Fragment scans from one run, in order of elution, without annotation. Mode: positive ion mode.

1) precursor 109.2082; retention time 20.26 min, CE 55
50.886 89
57.338 83
66.618 99
69.204 91
85.947 99
91.981 100

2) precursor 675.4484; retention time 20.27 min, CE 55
66.022 98
86.869 85
100.112 77
107.073 81
127.909 76
386.819 98
567.684 100

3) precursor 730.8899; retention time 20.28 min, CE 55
52.497 95
55.632 80
86.738 90
93.049 94
109.804 100

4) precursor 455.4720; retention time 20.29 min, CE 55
52.083 79
60.186 74
71.268 94
95.034 80
178.400 93
264.369 100
282.048 93

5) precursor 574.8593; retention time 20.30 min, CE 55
67.041 81
201.107 89
361.717 100
544.096 88

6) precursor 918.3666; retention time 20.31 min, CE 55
104.857 62
130.051 100
197.915 81
259.797 68
392.987 72
488.996 83

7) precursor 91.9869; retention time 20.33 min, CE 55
51.024 11
53.039 100
65.039 21
89.003 39

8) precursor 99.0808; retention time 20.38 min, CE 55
55.429 90
68.655 100
69.443 91

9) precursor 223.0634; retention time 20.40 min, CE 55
90.458 82
114.439 95
153.591 100
168.267 99

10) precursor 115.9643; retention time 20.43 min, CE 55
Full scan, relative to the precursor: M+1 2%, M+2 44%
52.132 77
58.268 64
58.385 81
71.744 100

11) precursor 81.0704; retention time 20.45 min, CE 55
60.439 73
65.369 66
72.590 73
76.482 100

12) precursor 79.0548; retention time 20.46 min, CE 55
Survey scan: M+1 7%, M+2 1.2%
50.016 1
51.024 3
53.039 31
54.043 1
55.019 2
57.936 1
61.011 1
63.999 4
77.039 4
79.055 100

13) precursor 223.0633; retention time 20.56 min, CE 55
55.935 10
73.047 13
91.058 100
93.037 8
93.070 17
155.974 12
169.034 11
178.971 24
207.031 21
209.010 10

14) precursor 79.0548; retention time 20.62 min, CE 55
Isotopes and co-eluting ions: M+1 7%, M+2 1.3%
50.016 1
51.024 5
53.039 32
54.043 1
55.019 1
61.011 2
63.998 4
77.039 4
79.055 100

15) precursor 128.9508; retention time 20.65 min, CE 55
50.354 80
51.591 68
57.386 68
71.340 74
71.345 83
80.157 82
92.115 100

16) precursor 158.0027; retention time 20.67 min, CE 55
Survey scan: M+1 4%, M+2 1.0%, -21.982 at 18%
55.935 69
72.938 20
90.948 18
97.008 100
106.992 22
125.002 77
125.961 11
128.951 21
135.945 9
146.961 20

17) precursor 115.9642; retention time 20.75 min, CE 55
55.055 17
57.936 19
62.991 10
73.930 15
74.938 41
75.027 89
75.926 11
78.998 16
93.037 100
97.008 42

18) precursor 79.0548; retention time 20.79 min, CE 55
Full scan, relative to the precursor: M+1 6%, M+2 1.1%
50.016 1
51.024 1
53.039 27
54.043 1
55.019 2
57.936 1
61.011 1
63.998 4
77.039 5
79.055 100

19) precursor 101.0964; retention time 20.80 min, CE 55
54.069 83
56.726 100
62.683 88

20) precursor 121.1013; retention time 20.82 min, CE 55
51.401 75
61.265 77
62.747 84
68.933 83
69.258 92
69.714 84
73.141 89
74.312 85
80.355 92
99.415 100

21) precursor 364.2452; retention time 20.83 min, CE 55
135.005 76
153.931 83
224.139 100
243.024 85
244.868 78
281.299 89

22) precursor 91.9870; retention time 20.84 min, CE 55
50.682 69
61.765 66
64.755 70
72.087 87
73.848 100

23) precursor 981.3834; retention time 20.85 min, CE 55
84.926 67
143.117 70
194.845 77
836.113 100

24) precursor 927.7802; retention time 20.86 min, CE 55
75.371 87
80.812 78
113.176 87
173.374 88
223.308 80
233.846 86
348.962 93
541.627 100

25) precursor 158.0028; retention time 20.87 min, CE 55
55.787 73
72.616 94
80.426 80
84.081 100

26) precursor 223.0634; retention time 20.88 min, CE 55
57.540 92
58.445 98
79.128 86
83.855 100
111.830 100
130.038 94
134.557 90
152.242 85
153.263 92
171.787 98

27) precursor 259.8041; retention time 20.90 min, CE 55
51.191 74
52.952 76
60.822 80
60.918 79
65.100 70
71.460 85
83.965 86
137.415 96
145.483 100

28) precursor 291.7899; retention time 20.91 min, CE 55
50.043 60
51.151 64
63.386 58
72.931 69
84.356 74
113.727 100
119.241 75
261.369 81
263.328 77

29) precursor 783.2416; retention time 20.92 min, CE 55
65.125 72
81.222 79
102.938 83
123.503 79
127.495 73
190.962 95
554.118 100

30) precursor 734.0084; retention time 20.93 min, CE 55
51.474 66
57.428 64
71.629 68
93.824 80
100.688 75
116.839 78
129.395 82
180.882 100
281.060 92

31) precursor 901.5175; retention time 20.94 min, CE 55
74.947 100
88.868 94
138.026 92
153.923 90

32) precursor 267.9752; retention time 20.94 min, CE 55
70.888 74
71.482 91
73.472 81
81.680 81
90.674 81
91.713 83
92.766 80
100.833 81
204.636 100
204.709 80

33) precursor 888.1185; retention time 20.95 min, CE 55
66.930 63
75.101 82
78.014 69
95.953 88
308.951 84
424.103 97
498.245 100
724.796 87

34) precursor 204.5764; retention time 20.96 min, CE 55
53.938 78
64.993 96
77.882 85
118.893 98
187.137 100

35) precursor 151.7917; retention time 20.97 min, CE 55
50.552 72
69.893 81
101.999 98
112.680 95
128.631 100

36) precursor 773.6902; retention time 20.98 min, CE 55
54.012 66
151.039 90
164.962 100
235.754 81

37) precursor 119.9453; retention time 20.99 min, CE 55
64.080 100

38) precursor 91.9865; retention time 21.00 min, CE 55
53.579 86
54.397 90
60.591 89
64.006 100
67.990 98
79.141 94

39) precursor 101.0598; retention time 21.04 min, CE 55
50.098 81
59.205 87
60.731 80
61.523 79
65.795 84
72.846 78
76.243 76
78.945 87
88.290 100

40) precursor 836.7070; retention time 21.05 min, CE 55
68.931 90
222.095 79
256.846 100
326.656 84
385.204 84
394.721 73
489.140 81
532.775 90

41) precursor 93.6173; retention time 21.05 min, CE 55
53.140 86
54.215 80
64.058 91
67.825 84
81.464 100

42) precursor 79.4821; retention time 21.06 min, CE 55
62.162 98
62.695 93
67.702 100

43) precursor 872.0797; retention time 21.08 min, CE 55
62.287 83
78.740 85
79.787 94
86.908 82
137.333 100
195.902 89
246.924 86

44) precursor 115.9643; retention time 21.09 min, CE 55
60.613 74
61.793 77
67.070 73
74.496 100

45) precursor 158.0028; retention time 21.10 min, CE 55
57.748 80
59.691 78
80.652 100
96.830 96

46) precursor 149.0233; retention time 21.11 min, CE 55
59.503 76
72.944 83
75.559 90
79.690 82
92.335 85
106.803 100
109.200 90
112.446 85
115.153 96

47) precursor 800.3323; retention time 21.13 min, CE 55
69.259 73
72.604 76
88.913 78
105.764 81
110.358 79
169.758 91
301.848 86
305.452 78
732.237 100

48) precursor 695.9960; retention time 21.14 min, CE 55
98.880 83
254.322 86
280.264 100
374.327 99
496.496 87
596.322 96

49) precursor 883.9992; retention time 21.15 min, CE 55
180.167 93
232.287 99
399.019 92
431.027 100

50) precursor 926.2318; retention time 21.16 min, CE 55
160.197 71
209.174 80
407.125 76
522.437 80
610.384 100

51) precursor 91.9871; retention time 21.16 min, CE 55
59.439 73
67.852 81
74.554 82
74.962 100
89.783 89

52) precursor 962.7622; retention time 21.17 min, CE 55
82.096 95
99.221 89
169.549 92
761.048 91
866.491 100

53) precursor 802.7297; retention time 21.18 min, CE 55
73.987 85
81.006 71
277.275 85
546.092 100
569.035 86
612.179 88

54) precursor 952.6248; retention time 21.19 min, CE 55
120.483 84
172.129 79
200.248 100
407.359 92

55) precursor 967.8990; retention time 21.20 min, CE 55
68.064 52
73.994 55
83.041 61
100.114 64
271.950 80
307.702 69
393.822 68
821.579 100

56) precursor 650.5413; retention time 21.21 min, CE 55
55.968 83
57.730 70
68.415 83
99.472 80
106.771 75
107.323 89
293.454 100
336.174 97
471.929 85

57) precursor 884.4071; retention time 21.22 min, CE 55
68.375 74
76.323 78
77.508 74
94.788 100
105.930 91

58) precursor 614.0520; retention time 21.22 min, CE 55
63.037 75
70.022 87
83.101 71
476.827 100

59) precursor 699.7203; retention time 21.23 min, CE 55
51.365 75
56.044 74
75.129 89
167.862 80
168.434 100
357.483 92
602.782 96

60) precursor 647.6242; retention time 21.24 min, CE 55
53.048 67
149.173 85
288.924 85
330.334 93
476.540 87
556.697 100

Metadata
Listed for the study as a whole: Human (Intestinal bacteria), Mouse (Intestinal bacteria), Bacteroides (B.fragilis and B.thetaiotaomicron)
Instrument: Thermo Q-Exactive HF
Treatment: 13C-labelled inulin tracer
Method: Fmoc-derivatization-LC-HRMS
Material: microbial cells
Time: 24 h
Sample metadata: sample source: Human feces
Title: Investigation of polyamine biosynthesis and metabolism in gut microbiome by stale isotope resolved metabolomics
